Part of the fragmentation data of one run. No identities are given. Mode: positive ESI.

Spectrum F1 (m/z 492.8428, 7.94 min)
ions <- data.frame(m_z = c(311.2913, 137.1302, 115.0778, 312.2940, 478.4230, 98.9839, 97.1004, 175.1477, 87.0451, 277.2930, 177.1488, 133.0833, 177.1054, 313.2673, 313.7145, 297.2814),
  I = c(100, 30, 29, 24, 24, 21, 20, 20, 17, 17, 16, 15, 15, 14, 13, 11))

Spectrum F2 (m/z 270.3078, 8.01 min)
ions <- data.frame(m_z = c(136.0589, 183.0966, 250.2519),
  I = c(100, 72, 59))

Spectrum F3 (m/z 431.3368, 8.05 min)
ions <- data.frame(m_z = c(311.2928, 312.2954, 120.0789, 98.9830, 166.0876, 313.3047, 177.1188, 415.2722, 311.1774, 310.8401, 167.0947, 119.0829, 125.0108, 155.0079, 95.0825, 341.2119, 149.0523, 428.3755, 431.3390, 210.9872, 429.2959),
  I = c(100, 32, 17, 9, 8, 5, 4, 4, 4, 4, 3, 3, 3, 2, 2, 2, 2, 2, 2, 2, 2))

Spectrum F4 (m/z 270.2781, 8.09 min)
ions <- data.frame(m_z = c(270.2801, 196.1943, 230.1440, 159.1138, 83.0875, 84.0423, 181.1583, 85.1009, 256.1266, 162.2032),
  I = c(100, 19, 19, 11, 10, 10, 9, 7, 7, 7))

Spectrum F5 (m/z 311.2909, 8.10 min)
ions <- data.frame(m_z = c(311.2932, 309.3093, 81.0762, 88.0712, 82.0739, 280.8019, 253.1696, 291.8957),
  I = c(100, 9, 6, 6, 6, 5, 3, 3))

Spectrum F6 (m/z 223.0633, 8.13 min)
ions <- data.frame(m_z = c(223.0609, 200.9727, 191.0028, 159.9471, 137.9605, 182.9709, 177.9563, 155.9694, 213.0081, 156.9812, 164.9877, 198.9731, 191.9990),
  I = c(100, 97, 95, 83, 53, 53, 48, 38, 38, 37, 35, 35, 32))

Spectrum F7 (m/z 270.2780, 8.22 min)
ions <- data.frame(m_z = c(270.2800, 84.0778, 253.2690, 83.0879, 99.1164, 147.0400),
  I = c(100, 6, 3, 2, 2, 2))

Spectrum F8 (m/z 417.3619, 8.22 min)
ions <- data.frame(m_z = c(311.2925, 312.2982, 415.3367, 313.3011, 372.3333, 135.0823, 85.0993, 373.3266, 109.0978, 178.1067, 324.1321, 312.2117, 415.2858, 119.0884, 225.1654, 229.0909, 312.3492, 402.1750, 375.3330),
  I = c(100, 20, 11, 6, 4, 3, 3, 3, 3, 3, 3, 2, 2, 2, 2, 2, 2, 2, 2))

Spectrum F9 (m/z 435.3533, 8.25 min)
ions <- data.frame(m_z = c(98.9829, 155.0117, 433.3133, 266.1600, 314.1262, 373.3304, 319.0644, 433.2514, 116.9932, 179.0726, 211.9901, 279.1723, 311.2939, 182.9917, 283.2646, 216.0125, 311.1919, 253.1127, 433.3712),
  I = c(100, 9, 8, 5, 5, 5, 4, 4, 4, 4, 4, 4, 4, 4, 4, 3, 3, 3, 3))

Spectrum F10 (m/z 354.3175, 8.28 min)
ions <- data.frame(m_z = c(331.3018, 354.3167, 332.3068, 313.2920, 129.0723, 77.0044, 312.3339, 85.0483, 326.3201, 314.2972, 180.0316, 352.3536, 143.0904, 79.0198, 311.2776, 189.9564, 79.0076, 75.0229, 131.0894, 159.0601, 349.3228, 113.0329, 97.1067, 139.1423, 147.0798, 159.1245, 181.1953, 293.2132, 304.7685, 121.1006, 269.2979, 76.0313, 77.0271, 111.1134, 135.0845, 279.1943),
  I = c(100, 54, 34, 28, 18, 17, 9, 7, 7, 7, 7, 7, 6, 6, 6, 6, 6, 5, 5, 5, 5, 5, 4, 4, 4, 4, 4, 4, 4, 4, 4, 4, 4, 4, 4, 4))

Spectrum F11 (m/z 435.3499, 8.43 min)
ions <- data.frame(m_z = c(98.9834, 116.9923, 433.3034, 195.9933, 179.0021, 267.1732, 139.1486, 195.1242, 390.0186, 209.8953, 210.9926, 279.3086, 296.2662, 239.1422, 227.1953, 281.0995, 282.1026, 100.0624, 194.9930, 260.0976, 277.1544, 420.2558),
  I = c(100, 10, 4, 4, 4, 4, 3, 3, 2, 2, 2, 2, 2, 2, 2, 2, 2, 2, 2, 2, 2, 2))

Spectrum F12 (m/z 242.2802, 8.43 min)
ions <- data.frame(m_z = c(134.0844, 82.9097, 85.1014, 162.0692),
  I = c(100, 68, 62, 55))

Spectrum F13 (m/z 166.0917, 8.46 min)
ions <- data.frame(m_z = c(124.0858, 125.0818, 121.0641, 149.0694),
  I = c(100, 6, 5, 5))

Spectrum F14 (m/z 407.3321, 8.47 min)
ions <- data.frame(m_z = c(98.9827, 407.3314, 155.0088, 125.0387, 85.1000, 331.3301, 387.2323, 396.7586, 379.1750, 117.0898, 140.0678, 123.0859, 239.1452, 253.0763, 116.9908, 157.0111, 405.3260),
  I = c(100, 13, 11, 8, 8, 7, 7, 7, 6, 6, 6, 6, 6, 6, 5, 5, 4))

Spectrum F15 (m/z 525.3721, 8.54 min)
ions <- data.frame(m_z = c(525.3788, 523.3725, 522.5953, 111.1158, 523.2623, 481.2767, 89.0579, 377.2239, 503.3131, 523.5128, 175.1340, 231.0874, 233.2254, 387.1961, 522.3513, 522.6555, 347.3025, 225.0338, 391.2179, 505.3588, 163.1441, 284.8184, 325.1820, 414.2857, 430.1666, 464.3565),
  I = c(100, 26, 21, 10, 9, 8, 8, 8, 8, 8, 7, 7, 7, 7, 7, 7, 7, 7, 7, 6, 6, 6, 5, 5, 5, 5))

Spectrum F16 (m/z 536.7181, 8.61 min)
ions <- data.frame(m_z = c(117.0907, 282.2774, 175.1302, 186.1242, 233.1762, 331.2035, 215.1422, 244.1651, 372.0994, 429.2566, 281.2928, 283.2711, 176.1289, 371.2374, 195.1437, 534.5253, 173.1519, 184.8849, 221.1564, 204.0824, 313.2048, 183.2117, 267.1779, 499.0910, 505.3260, 307.1076, 87.0432, 155.0199, 266.9878, 477.2882, 224.0616, 372.3197, 131.0674, 285.0002, 300.3059, 316.8028),
  I = c(100, 92, 29, 26, 24, 20, 18, 17, 14, 14, 14, 13, 13, 12, 11, 11, 11, 10, 10, 10, 10, 9, 9, 9, 9, 9, 8, 8, 8, 8, 8, 8, 7, 7, 7, 7))

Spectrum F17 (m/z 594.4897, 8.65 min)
ions <- data.frame(m_z = c(339.3263, 594.4939, 340.3287, 310.3159, 577.4682, 578.4976, 578.4670, 327.3318, 311.3024, 339.1609, 591.4575, 592.4728, 295.8404, 89.0616, 160.0699, 192.9045, 497.4011, 177.1611, 239.1300, 334.2370, 372.1932, 570.7159, 144.0787, 310.2456, 467.3128, 282.2771, 300.2876, 341.3270, 371.2585, 223.0693, 85.0649, 240.1661, 445.3869, 372.7418, 504.6753, 568.0134),
  I = c(100, 22, 21, 17, 16, 13, 8, 6, 6, 6, 6, 6, 5, 5, 5, 5, 5, 5, 5, 5, 5, 5, 4, 4, 4, 4, 4, 4, 4, 4, 4, 4, 4, 4, 4, 4))

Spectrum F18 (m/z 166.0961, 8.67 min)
ions <- data.frame(m_z = c(166.0972, 124.0867, 83.0614, 121.0656, 148.0857, 125.0701, 122.0859, 86.0657, 123.0851, 125.1071, 84.0427, 151.1988, 126.0611),
  I = c(100, 78, 7, 7, 6, 5, 4, 3, 3, 3, 2, 2, 2))

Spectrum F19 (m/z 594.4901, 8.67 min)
ions <- data.frame(m_z = c(339.3262, 310.3097, 340.3307, 577.4639, 591.4650, 117.0892, 311.3228, 309.3195, 592.3792, 328.3332, 327.3374, 289.1624, 578.4586, 591.3663, 104.1040, 537.3984, 220.1496, 306.2376, 573.8717, 233.1728, 299.0671, 509.2868, 133.0870, 140.0705, 341.1861, 346.9561, 592.4186, 99.0785, 274.0882, 405.3727, 125.1297, 222.0808, 294.3116, 338.9092, 531.3544),
  I = c(100, 27, 25, 22, 14, 9, 9, 8, 8, 8, 7, 6, 6, 6, 5, 5, 5, 5, 5, 5, 5, 5, 4, 4, 4, 4, 4, 4, 4, 4, 4, 4, 3, 3, 3))

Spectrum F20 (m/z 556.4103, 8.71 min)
ions <- data.frame(m_z = c(117.0885, 175.1314, 81.0296, 257.1969, 124.0849, 274.1978, 553.3954, 535.5051, 554.4904, 186.1222, 329.3020, 265.1455, 333.2166, 214.1539, 374.2617, 291.8370, 315.7255, 450.3164, 272.1748, 554.3909, 349.1827, 244.1680, 396.0546, 553.3533, 215.1418, 283.2090, 375.1871, 284.2523, 517.3018, 233.1777, 553.2831, 173.0346, 331.1770, 365.3482, 554.4469, 299.1944),
  I = c(100, 75, 70, 65, 63, 54, 54, 47, 40, 36, 36, 35, 35, 34, 34, 33, 32, 32, 30, 30, 29, 28, 27, 27, 26, 26, 26, 25, 25, 24, 24, 23, 23, 23, 23, 22))

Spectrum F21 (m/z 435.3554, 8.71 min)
ions <- data.frame(m_z = c(98.9833, 116.9936, 433.2970, 267.1708, 433.3510, 155.0128, 214.9955, 213.2551, 100.9857, 136.9967, 191.1838, 264.0925, 197.0075, 268.1780, 275.0868, 391.2995, 185.0960, 230.9946, 311.2915, 181.9809, 111.1147),
  I = c(100, 10, 10, 7, 6, 4, 4, 4, 3, 3, 3, 3, 3, 3, 2, 2, 2, 2, 2, 2, 2))

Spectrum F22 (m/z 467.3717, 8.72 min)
ions <- data.frame(m_z = c(467.3729, 421.3545, 407.2955, 136.1211, 151.1444, 155.0141, 405.2897, 341.1687, 270.3081, 414.3914, 98.9863, 233.2198, 448.3972, 210.0947, 298.0862, 407.3308, 97.1023, 402.7432, 464.3148, 400.9946, 154.9911, 256.9803, 449.3892, 408.3328),
  I = c(100, 8, 6, 6, 6, 6, 5, 5, 4, 4, 4, 4, 4, 4, 4, 4, 4, 4, 4, 4, 3, 3, 3, 3))

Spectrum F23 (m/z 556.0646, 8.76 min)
ions <- data.frame(m_z = c(124.0871, 117.0894, 175.1310, 215.1431, 291.2215, 186.1218, 273.1916, 221.1551, 125.0919, 501.3370, 223.0651, 435.3642, 119.0860, 158.1089, 349.2619, 359.2120, 553.4147, 259.8508, 87.0460, 126.0678, 214.1403, 228.1720, 115.0773, 283.2448, 532.4223, 353.0492, 157.1068, 171.0965, 371.0911, 433.2482, 122.0973, 455.3165, 274.1332, 286.2166, 436.4336, 502.1797),
  I = c(100, 20, 19, 18, 8, 8, 8, 7, 6, 6, 6, 6, 5, 5, 5, 5, 5, 5, 5, 5, 5, 5, 5, 5, 4, 4, 4, 4, 4, 4, 4, 4, 4, 4, 4, 4))

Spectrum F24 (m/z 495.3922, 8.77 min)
ions <- data.frame(m_z = c(98.9835, 267.1707, 435.3569, 457.3436, 436.3663, 116.9946, 80.9720, 285.1003, 171.0098, 466.3250, 479.8322, 493.3791, 89.0598, 167.0128, 113.1313, 268.1697, 475.3957),
  I = c(100, 21, 14, 7, 4, 3, 2, 2, 1, 1, 1, 1, 1, 1, 1, 1, 1))

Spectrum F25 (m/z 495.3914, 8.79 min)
ions <- data.frame(m_z = c(98.9834, 435.3614, 267.1705, 436.3616, 116.9925, 457.3410, 268.1779, 493.4039, 392.6696, 208.2031, 433.3311, 453.3304),
  I = c(100, 24, 18, 5, 4, 4, 3, 2, 1, 1, 1, 1))

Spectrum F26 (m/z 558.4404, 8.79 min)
ions <- data.frame(m_z = c(124.0857, 117.0899, 123.0925, 126.0631, 98.9838, 81.0306, 233.1758, 119.0937, 215.1409, 125.0842, 186.1188, 157.1083, 556.4205, 99.0790, 267.1746, 244.1640, 435.3651, 224.1603, 175.1382, 556.3829, 196.0734, 79.0610, 127.0620, 201.9375, 302.2104, 555.4261, 121.1262, 89.0579, 108.0851, 233.1480, 445.2677, 538.3749, 83.0605, 335.0452, 118.0928, 204.1549),
  I = c(100, 15, 13, 9, 9, 7, 4, 4, 3, 3, 3, 3, 3, 3, 2, 2, 2, 2, 2, 2, 2, 2, 2, 2, 2, 2, 2, 2, 2, 2, 2, 2, 2, 2, 1, 1))

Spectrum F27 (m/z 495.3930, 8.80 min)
ions <- data.frame(m_z = c(98.9833, 435.3602, 267.1701, 436.3667, 457.3387, 268.1727, 116.9888, 156.9884, 100.9823, 113.1329, 177.1656, 184.9352, 90.9960, 126.0662, 182.0873, 436.0258, 149.1003, 171.0060, 269.1831, 394.3569, 458.3525, 377.1980),
  I = c(100, 19, 16, 6, 4, 3, 2, 2, 2, 1, 1, 1, 1, 1, 1, 1, 1, 1, 1, 1, 1, 1))

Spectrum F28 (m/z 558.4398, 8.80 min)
ions <- data.frame(m_z = c(124.0855, 117.0905, 123.0910, 175.1305, 126.0642, 233.1740, 125.0843, 215.1502, 186.1215, 429.2827, 435.3615, 98.9819, 115.0739, 244.1576, 387.2413, 81.0294, 108.0872, 302.2783, 487.3336, 109.0878, 373.9334, 322.2185, 521.4560, 177.0568, 204.1252, 555.4222, 157.1235, 84.0421, 330.2767, 80.9739, 356.0826, 424.2617, 243.1584, 447.2961),
  I = c(100, 20, 16, 11, 11, 8, 7, 5, 5, 4, 4, 4, 4, 3, 3, 3, 2, 2, 2, 2, 2, 2, 2, 2, 2, 2, 2, 2, 2, 2, 2, 2, 1, 1))

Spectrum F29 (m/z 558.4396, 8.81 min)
ions <- data.frame(m_z = c(124.0858, 117.0898, 123.0900, 175.1343, 126.0642, 125.0877, 98.9831, 244.1641, 233.1731, 186.1177, 81.0302, 215.1427, 176.1366, 87.0448, 115.0724, 291.2168, 429.2817, 99.0792, 435.3499, 124.0443, 157.1028, 166.1246, 176.7981, 255.8844, 556.4202, 203.1275, 146.1116, 108.0827, 455.3477, 273.1978, 555.3141, 107.0832, 208.9034, 368.2692, 501.3427, 252.2677),
  I = c(100, 16, 15, 11, 10, 9, 9, 8, 8, 4, 4, 4, 3, 3, 3, 3, 2, 2, 2, 2, 2, 2, 2, 2, 2, 2, 2, 1, 1, 1, 1, 1, 1, 1, 1, 1))

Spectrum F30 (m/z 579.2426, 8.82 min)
ions <- data.frame(m_z = c(98.9823, 579.2454, 264.2679, 564.5353, 435.3580, 144.0805, 198.9096, 268.1768, 148.0703, 561.2194, 124.0872, 267.1732, 576.4457, 548.2722, 309.2305, 577.3560, 210.8871, 243.0842, 576.3931, 85.0987, 145.0660, 199.9131, 308.1453, 375.3131, 87.0417, 318.0681, 436.3583, 570.3962, 379.2336, 478.3001, 358.1174, 532.4188, 240.8825, 311.1450, 143.1157, 148.0462),
  I = c(100, 78, 32, 28, 26, 17, 17, 15, 13, 12, 11, 11, 11, 10, 9, 9, 9, 9, 9, 8, 8, 8, 8, 8, 8, 8, 8, 8, 8, 8, 7, 7, 7, 7, 7, 7))

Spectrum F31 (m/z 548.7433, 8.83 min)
ions <- data.frame(m_z = c(175.1316, 117.0918, 155.0075, 291.2148, 98.9851, 146.1084, 101.0988, 114.0894, 479.3166, 97.1003, 282.2788, 111.1132, 133.0893, 137.1042, 436.3753, 111.0958, 545.2704, 260.2281, 159.1372, 101.0865, 371.2464, 99.0782, 167.0988, 173.0171, 529.5272, 407.3040, 545.3774, 264.2697, 545.8934, 97.0630, 124.0879, 221.2297, 333.3528, 378.4075, 95.0840, 176.1324),
  I = c(100, 60, 15, 15, 15, 14, 12, 12, 11, 11, 11, 10, 10, 10, 10, 10, 10, 9, 9, 9, 9, 9, 9, 9, 9, 8, 8, 8, 8, 7, 7, 7, 7, 7, 7, 7))

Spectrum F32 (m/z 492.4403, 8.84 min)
ions <- data.frame(m_z = c(98.9832, 435.3623, 267.1711, 492.4470, 263.2413, 230.2113, 475.4163, 195.1701, 116.9934, 436.3607, 212.1996, 149.1351, 231.2241, 95.0879, 268.1740, 279.2322, 177.1621, 93.0658, 286.1827, 127.1468, 161.1316, 83.0848, 229.9756, 476.4163, 84.0885, 475.3202, 213.1783, 156.1428, 196.1745, 213.2159, 285.1178, 308.2520, 490.3627, 285.1835, 447.0038, 135.1145),
  I = c(100, 25, 17, 9, 7, 7, 6, 5, 4, 4, 4, 3, 3, 3, 2, 2, 2, 2, 2, 2, 2, 2, 2, 1, 1, 1, 1, 1, 1, 1, 1, 1, 1, 1, 1, 1))

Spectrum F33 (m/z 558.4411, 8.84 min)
ions <- data.frame(m_z = c(124.0865, 123.0911, 126.0643, 98.9820, 117.0893, 125.0825, 215.1458, 186.1282, 233.1725, 124.0367, 255.1651, 175.1324, 555.4195, 352.2452, 447.2964, 157.1028, 199.9246, 127.0684, 176.1329, 435.3586, 122.0750, 223.7928, 273.1871, 389.2555, 503.2942, 81.0197, 211.9734, 87.0423, 244.1683, 265.2684, 555.5863, 375.0936, 483.3436, 556.4760, 256.9609),
  I = c(100, 15, 11, 9, 7, 6, 6, 5, 4, 4, 4, 3, 3, 3, 3, 2, 2, 2, 2, 2, 2, 2, 2, 2, 2, 2, 2, 2, 2, 2, 2, 2, 2, 2, 1))

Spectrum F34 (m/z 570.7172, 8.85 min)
ions <- data.frame(m_z = c(570.7173, 567.4528, 98.9846, 568.5687, 137.1046, 567.3910, 331.2777, 343.2141, 117.0880, 230.0760, 329.3312, 155.0851, 300.2890, 213.8204, 255.1635, 554.1154, 236.1810, 118.0915, 249.1955, 177.1086, 238.9855, 382.4334, 525.8443, 136.0197, 181.9004, 293.2520, 435.3389),
  I = c(100, 26, 21, 20, 18, 14, 13, 13, 12, 12, 12, 11, 11, 11, 11, 11, 11, 10, 10, 10, 10, 9, 9, 9, 8, 8, 8))

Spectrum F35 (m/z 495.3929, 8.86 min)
ions <- data.frame(m_z = c(98.9835, 267.1696, 435.3622, 457.3416, 116.9931, 436.3637, 212.2016, 177.1645, 492.4335, 230.2059, 465.3770, 230.2209, 476.4121, 187.0457, 475.4152, 493.4425, 349.0900, 135.1169),
  I = c(100, 23, 19, 13, 4, 3, 3, 2, 2, 1, 1, 1, 1, 1, 1, 1, 1, 1))

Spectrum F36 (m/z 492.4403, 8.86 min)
ions <- data.frame(m_z = c(98.9829, 267.1715, 435.3602, 492.4397, 230.2104, 212.2000, 475.4191, 116.9957, 81.0698, 436.3572, 195.1726, 177.1623, 263.2356, 481.4320, 476.4267, 169.1903, 435.3004, 467.8696, 105.0711, 131.0673, 268.1552, 280.2732, 80.9748, 230.1858, 155.1788, 163.1472, 205.1064, 477.4122, 196.1759, 490.3603, 107.0848, 187.0388, 213.2009),
  I = c(100, 18, 15, 8, 7, 4, 4, 3, 3, 3, 2, 2, 2, 2, 2, 2, 2, 2, 2, 1, 1, 1, 1, 1, 1, 1, 1, 1, 1, 1, 1, 1, 1))

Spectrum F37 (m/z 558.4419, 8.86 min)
ions <- data.frame(m_z = c(124.0864, 117.0897, 98.9830, 126.0682, 175.1335, 125.0851, 233.1728, 127.0721, 116.9973, 244.1684, 353.0561, 291.2148, 455.3320, 203.1192, 555.4194, 373.0886, 102.0531, 235.8363, 195.8031, 232.1356, 371.2441, 123.0950, 555.3006, 195.1449, 166.1234, 556.2271, 186.1226, 204.1527, 225.0462, 115.0749, 301.2766, 84.0438, 302.2051, 231.1668, 556.4704, 84.0799),
  I = c(100, 15, 10, 9, 8, 7, 5, 4, 4, 4, 3, 3, 3, 3, 2, 2, 2, 2, 2, 2, 2, 2, 2, 2, 2, 2, 2, 2, 2, 2, 2, 2, 2, 1, 1, 1))

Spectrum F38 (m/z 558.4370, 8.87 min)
ions <- data.frame(m_z = c(124.0858, 117.0891, 126.0647, 125.0865, 98.9845, 186.1254, 175.1322, 123.0877, 137.1038, 85.1013, 166.1292, 87.0448, 221.1530, 435.3600, 124.1112, 201.8084, 540.2498, 157.1031, 365.1682, 302.1982, 439.4248, 513.3571, 101.0721, 157.1230, 313.1974, 135.1020, 264.2558, 506.3452, 255.1355, 555.4026, 555.4645, 79.0187, 115.0771, 221.8224, 227.1301, 118.0630),
  I = c(100, 14, 13, 12, 7, 7, 6, 5, 4, 3, 3, 3, 3, 2, 2, 2, 2, 2, 2, 2, 2, 2, 2, 2, 2, 2, 2, 2, 2, 2, 2, 2, 2, 2, 1, 1))

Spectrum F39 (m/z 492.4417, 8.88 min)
ions <- data.frame(m_z = c(98.9838, 435.3599, 267.1718, 116.9956, 436.3640, 268.1816, 99.1162, 475.4145, 492.4357, 212.2015, 95.0839, 489.2374, 230.2036, 85.1001, 109.1043, 141.1270, 97.1003, 161.1293, 284.8199, 439.2761, 453.2302, 120.1361, 80.9648, 179.1119, 489.8422, 435.0933, 194.1908, 406.7034, 490.3440, 213.1976, 457.4001, 285.1777, 435.2736, 472.4354, 490.2388, 490.3897),
  I = c(100, 36, 31, 10, 7, 5, 5, 5, 4, 3, 3, 3, 2, 2, 2, 2, 2, 2, 2, 2, 2, 2, 2, 2, 2, 2, 2, 2, 2, 1, 1, 1, 1, 1, 1, 1))

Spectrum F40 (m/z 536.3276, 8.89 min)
ions <- data.frame(m_z = c(198.9096, 101.0697, 282.2830, 309.1034, 499.2667, 200.9062, 366.1754, 479.3246, 253.0398, 98.9834, 534.5085, 267.1700, 291.0459, 299.3052, 477.2972, 533.4123, 277.0312, 331.0826, 266.9989, 365.1786, 534.5665, 367.1057, 480.2996, 180.8956, 313.1064, 93.0715, 100.0727, 190.1655, 274.2808, 459.2381, 252.9876, 477.1289, 135.1198, 371.0844, 534.3273, 248.9987),
  I = c(100, 50, 23, 12, 11, 9, 9, 9, 8, 7, 7, 7, 7, 6, 6, 6, 6, 6, 5, 5, 5, 5, 5, 5, 5, 4, 4, 4, 4, 4, 4, 4, 4, 4, 4, 4))

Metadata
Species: Homo sapiens
Acquired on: maXis
Preparation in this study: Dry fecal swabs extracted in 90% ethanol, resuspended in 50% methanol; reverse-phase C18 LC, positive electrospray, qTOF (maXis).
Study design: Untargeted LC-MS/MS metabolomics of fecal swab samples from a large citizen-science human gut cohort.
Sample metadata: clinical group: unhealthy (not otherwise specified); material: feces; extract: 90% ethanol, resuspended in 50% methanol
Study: AmericanGut3K dataset
Keywords: Fecal
